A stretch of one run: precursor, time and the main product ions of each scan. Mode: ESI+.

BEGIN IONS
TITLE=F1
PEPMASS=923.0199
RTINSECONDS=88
923.013 100
813.894 25
791.005 22
789.979 73
694.190 26
678.951 22
677.974 85
619.145 24
565.947 60
453.960 35
341.948 28
339.978 24
319.937 30
249.921 26
END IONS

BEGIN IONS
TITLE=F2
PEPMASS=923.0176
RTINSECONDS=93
923.005 100
790.990 29
789.992 42
770.001 28
677.980 77
657.965 16
655.967 23
565.959 23
454.920 27
339.935 27
321.940 20
319.929 19
END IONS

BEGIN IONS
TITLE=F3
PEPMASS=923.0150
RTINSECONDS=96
923.019 61
791.019 15
789.986 96
735.206 24
678.977 17
677.982 100
675.979 22
657.967 29
599.698 24
565.956 29
453.946 16
321.940 40
END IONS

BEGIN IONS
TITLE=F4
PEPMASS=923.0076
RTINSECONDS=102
903.089 27
790.987 32
789.997 100
677.979 66
590.524 28
565.958 34
559.799 27
543.959 19
341.937 28
321.918 39
320.940 34
319.934 41
292.108 26
250.914 21
END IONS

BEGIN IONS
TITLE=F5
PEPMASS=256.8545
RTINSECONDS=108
252.956 11
228.125 7
203.114 9
202.110 100
193.140 48
184.171 11
184.107 6
162.078 10
145.051 42
144.075 4
128.108 9
124.121 6
123.117 39
END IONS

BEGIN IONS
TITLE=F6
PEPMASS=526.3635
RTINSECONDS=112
526.357 100
485.273 7
461.799 8
441.882 10
436.765 8
434.782 18
414.800 9
389.795 10
385.269 9
376.775 14
376.265 9
375.774 30
335.743 7
284.186 20
END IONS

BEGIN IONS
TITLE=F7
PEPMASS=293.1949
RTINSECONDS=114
284.183 22
246.152 10
245.151 20
227.139 22
217.129 11
216.127 48
203.110 21
202.109 100
184.132 29
159.065 17
156.097 12
145.052 27
143.096 40
123.116 11
END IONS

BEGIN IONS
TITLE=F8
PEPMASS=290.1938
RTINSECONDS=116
284.186 7
250.158 5
245.154 7
228.128 8
216.127 26
203.107 7
202.109 100
193.142 15
184.136 9
146.053 9
145.051 28
143.095 41
128.106 8
123.118 11
END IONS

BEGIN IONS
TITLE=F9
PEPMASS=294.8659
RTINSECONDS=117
284.187 12
245.153 11
227.147 13
217.124 11
216.125 39
206.146 12
203.116 14
202.107 100
193.140 30
159.070 18
156.107 11
145.052 55
143.094 20
123.119 44
END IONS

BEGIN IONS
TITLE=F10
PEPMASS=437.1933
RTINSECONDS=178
437.195 100
435.270 12
434.261 4
433.256 3
417.255 2
386.146 2
370.162 2
368.156 3
360.842 3
311.085 3
303.119 3
276.161 2
275.052 3
163.078 3
END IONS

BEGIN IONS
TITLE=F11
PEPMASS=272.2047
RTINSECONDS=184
272.204 100
270.319 33
270.188 15
186.091 1
185.086 2
184.078 2
173.087 1
172.076 2
160.072 2
159.071 6
158.192 5
156.177 1
END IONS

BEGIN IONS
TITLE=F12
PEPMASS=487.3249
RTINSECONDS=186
487.320 100
485.291 9
484.754 4
445.280 7
439.715 6
390.891 6
390.208 4
371.091 4
305.209 4
302.199 4
292.178 5
250.124 6
195.140 6
END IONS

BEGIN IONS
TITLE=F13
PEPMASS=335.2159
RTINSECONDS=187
285.071 9
249.052 14
241.088 11
224.121 13
218.884 12
215.024 62
200.001 7
197.018 37
185.049 7
179.001 12
160.994 31
158.062 11
150.059 8
149.060 100
END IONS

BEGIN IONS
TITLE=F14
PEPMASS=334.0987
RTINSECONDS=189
334.102 11
332.320 4
327.055 6
297.327 3
296.336 5
285.061 5
267.055 17
249.049 4
215.022 19
197.011 15
179.001 10
160.988 6
150.064 14
149.060 100
END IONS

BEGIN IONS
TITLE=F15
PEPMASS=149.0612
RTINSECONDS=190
149.061 33
136.110 3
135.105 100
134.101 12
122.097 4
121.084 4
105.034 4
END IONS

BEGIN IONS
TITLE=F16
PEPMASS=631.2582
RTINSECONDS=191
631.260 58
629.360 10
595.321 17
361.072 9
353.164 62
337.105 80
336.151 17
335.153 100
334.100 15
320.185 53
319.154 12
318.158 9
317.149 28
241.123 8
END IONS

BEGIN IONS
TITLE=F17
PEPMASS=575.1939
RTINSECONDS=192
573.333 7
541.288 7
540.270 11
539.267 52
354.169 8
353.166 64
336.155 16
335.156 100
317.143 71
301.177 21
297.108 6
279.094 10
167.072 8
149.062 7
END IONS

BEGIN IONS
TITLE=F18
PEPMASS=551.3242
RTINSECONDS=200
551.325 100
549.656 10
549.325 14
523.284 2
522.963 2
512.624 2
507.296 4
409.213 2
366.131 2
365.134 2
320.002 2
302.184 2
260.173 2
149.062 2
END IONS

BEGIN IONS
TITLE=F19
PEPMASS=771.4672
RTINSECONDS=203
771.456 100
769.445 14
768.442 19
715.380 16
635.111 11
578.013 11
427.219 13
427.105 13
421.230 11
365.142 31
356.148 11
263.174 11
184.073 11
117.071 10
END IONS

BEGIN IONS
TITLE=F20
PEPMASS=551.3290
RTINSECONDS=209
551.332 100
549.352 21
548.379 24
547.368 14
535.309 8
530.664 8
509.551 7
492.301 13
461.302 8
371.194 9
367.213 16
366.145 13
365.136 16
212.123 17
END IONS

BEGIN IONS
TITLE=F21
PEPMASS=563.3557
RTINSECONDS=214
563.359 100
561.372 5
560.345 4
548.365 1
541.105 1
505.294 1
502.309 3
426.779 1
379.275 1
379.131 1
306.172 2
293.182 2
287.172 1
279.118 1
END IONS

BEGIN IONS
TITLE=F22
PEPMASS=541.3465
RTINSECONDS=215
541.348 100
539.336 3
538.838 4
538.346 4
537.345 1
515.331 1
507.308 1
489.971 1
486.281 1
365.154 2
315.203 2
234.127 1
167.083 1
165.087 1
END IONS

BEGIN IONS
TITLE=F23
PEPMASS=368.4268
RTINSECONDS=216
368.426 100
366.153 1
365.140 1
312.178 1
264.966 1
257.308 1
256.301 16
254.287 3
251.831 1
156.178 3
144.177 1
115.052 1
END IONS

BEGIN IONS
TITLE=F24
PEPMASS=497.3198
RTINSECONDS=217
497.317 100
495.316 5
494.807 3
494.291 4
493.278 1
436.167 2
435.171 2
420.181 2
418.159 1
417.161 3
383.679 1
357.139 1
266.983 2
144.073 2
END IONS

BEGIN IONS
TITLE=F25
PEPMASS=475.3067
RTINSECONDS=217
475.308 100
473.328 12
472.303 6
435.206 2
417.145 3
416.279 2
415.267 2
413.261 2
393.758 2
294.172 3
293.176 15
217.162 1
205.129 4
174.135 1
END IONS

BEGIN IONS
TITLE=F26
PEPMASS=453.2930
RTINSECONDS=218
453.297 100
451.313 5
450.780 4
450.301 6
413.134 2
320.242 2
281.140 2
280.150 3
253.142 3
233.162 3
175.154 3
END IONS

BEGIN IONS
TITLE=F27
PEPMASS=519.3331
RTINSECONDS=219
519.335 100
517.371 35
516.827 4
516.317 6
497.961 3
435.182 4
383.105 3
382.207 3
381.322 3
356.268 4
319.167 3
300.170 4
293.176 5
250.120 3
END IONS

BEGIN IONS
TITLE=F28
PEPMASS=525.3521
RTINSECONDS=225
525.352 100
523.259 24
522.369 5
465.340 7
410.076 6
376.248 5
367.197 7
343.243 5
342.270 11
341.266 32
328.738 6
297.232 5
202.102 6
123.113 9
END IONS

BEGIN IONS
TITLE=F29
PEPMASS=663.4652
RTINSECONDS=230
663.458 100
661.406 2
660.414 2
602.370 2
600.364 2
542.334 2
540.332 2
481.651 2
413.283 2
389.246 5
388.244 15
343.197 2
311.254 2
282.952 2
END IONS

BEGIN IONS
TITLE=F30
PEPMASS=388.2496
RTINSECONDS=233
388.248 100
330.173 4
328.225 11
277.120 5
276.124 23
216.103 6
212.134 7
205.128 4
194.119 9
177.106 5
176.107 4
167.119 3
148.112 12
END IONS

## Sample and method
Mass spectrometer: micrOTOF-Q II
Study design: A tomato plant grown in a garden was swabbed with ethyl acetate soaked swabs at stems, branches, leaves and surrounding soil.
This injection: run type: blank
Dataset: Tomato Plant 3D Swabs with controls
